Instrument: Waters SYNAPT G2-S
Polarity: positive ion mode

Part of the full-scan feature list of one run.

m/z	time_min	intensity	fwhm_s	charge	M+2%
836.519	11.91	3.5e2	77	-	-
846.560	11.91	2.9e2	48	-	-
801.507	11.91	2.8e2	61	-	-
755.535	11.99	1.1e3	45	-	-
768.544	11.99	6.3e2	53	-	-
804.495	11.99	5.8e2	33	-	-
136.022	11.99	4.9e2	124	-	-
136.087	11.99	4.1e2	71	-	-
194.129	11.99	4.1e2	32	-	-
421.146	11.99	4.0e2	93	-	-
826.588	11.99	3.8e2	45	-	-
798.565	11.99	3.6e2	51	-	-
153.103	11.99	3.3e2	76	-	-
139.988	11.99	3.2e2	48	-	-
783.427	11.99	2.7e2	28	-	-
104.107	11.99	2.7e2	61	-	-
772.587	12.04	1.3e3	25	1	-
820.525	12.04	5.7e2	35	-	-
163.098	12.04	4.9e2	56	-	-
757.533	12.04	3.9e2	25	-	-
796.549	12.04	3.6e2	36	-	-
799.576	12.04	3.1e2	53	-	-
134.071	12.04	2.8e2	45	-	-
719.518	12.04	2.6e2	32	-	-
784.523	12.04	2.0e2	44	-	-
125.083	12.10	1.6e3	129	-	-
709.507	12.10	6.0e2	12	-	-
815.689	12.10	4.3e2	104	1	-
245.137	12.10	3.6e2	43	-	-
255.120	12.10	3.3e2	40	-	-
629.416	12.10	3.1e2	16	-	-
114.092	12.10	2.9e2	93	-	-
120.081	12.10	2.4e2	28	-	-
810.550	12.10	2.4e2	25	-	-
836.614	12.18	1.2e3	41	1	-
125.108	12.18	1.1e3	141	-	-
708.505	12.18	8.2e2	21	-	-
798.557	12.18	5.7e2	48	-	-
786.575	12.18	4.2e2	41	-	-
151.123	12.18	3.8e2	36	-	-
368.424	12.18	3.3e2	80	-	-
761.569	12.18	3.2e2	48	-	-
326.378	12.18	3.2e2	100	-	-
789.502	12.18	3.0e2	33	-	-
187.095	12.18	2.9e2	28	-	-
194.117	12.18	2.5e2	36	-	-
333.151	12.18	2.2e2	33	-	-
178.097	12.18	1.7e2	45	-	-
772.576	12.24	9.7e2	36	-	-
110.072	12.24	7.1e2	36	-	-
413.266	12.24	6.0e2	53	-	-
789.480	12.24	2.9e2	25	-	-
135.092	12.24	2.6e2	60	-	-
772.529	12.24	2.5e2	32	-	-
178.123	12.24	2.4e2	20	-	-
784.482	12.32	6.3e2	32	1	-
747.556	12.32	3.2e2	49	-	-
837.604	12.32	3.0e2	16	-	-
832.512	12.32	2.8e2	49	-	-
203.128	12.32	2.5e2	40	-	-
830.055	12.32	2.4e2	28	-	-
776.516	12.38	1.3e3	53	1	-
793.489	12.38	5.8e2	45	-	-
377.119	12.38	5.7e2	64	-	-
152.119	12.38	5.6e2	169	-	-
847.514	12.38	5.3e2	15	-	-
813.591	12.38	3.9e2	28	-	-
763.496	12.38	3.4e2	40	-	-
168.114	12.38	2.8e2	35	-	-
236.165	12.38	2.6e2	28	-	-
840.554	12.45	1.5e3	23	-	-
788.517	12.45	1.0e3	36	-	-
830.511	12.45	9.9e2	28	-	-
137.108	12.45	7.0e2	56	-	-
790.526	12.45	5.9e2	60	-	-
136.113	12.45	5.8e2	28	-	-
810.538	12.45	5.5e2	35	-	-
354.284	12.45	5.3e2	12	-	-
789.532	12.45	4.6e2	45	-	-
261.131	12.45	4.1e2	35	-	-
405.174	12.45	4.0e2	25	-	-
149.108	12.45	3.7e2	35	-	-
825.581	12.45	3.5e2	73	-	-
128.144	12.45	3.2e2	56	-	-
220.113	12.45	2.2e2	49	-	-
304.300	12.45	2.1e2	45	-	-
122.097	12.51	7.3e2	117	-	-
810.498	12.51	6.5e2	40	-	-
791.548	12.51	4.6e2	43	-	-
717.511	12.51	4.2e2	48	-	-
742.543	12.51	3.5e2	23	-	-
838.618	12.51	3.3e2	35	-	-
180.114	12.51	3.1e2	40	-	-
100.113	12.51	2.9e2	60	-	-
823.526	12.51	2.9e2	23	-	-
478.198	12.51	2.7e2	28	-	-
766.559	12.51	2.7e2	36	-	-
790.566	12.51	2.2e2	40	-	-
743.463	12.57	1.9e3	16	1	-
826.540	12.57	1.9e3	12	-	-
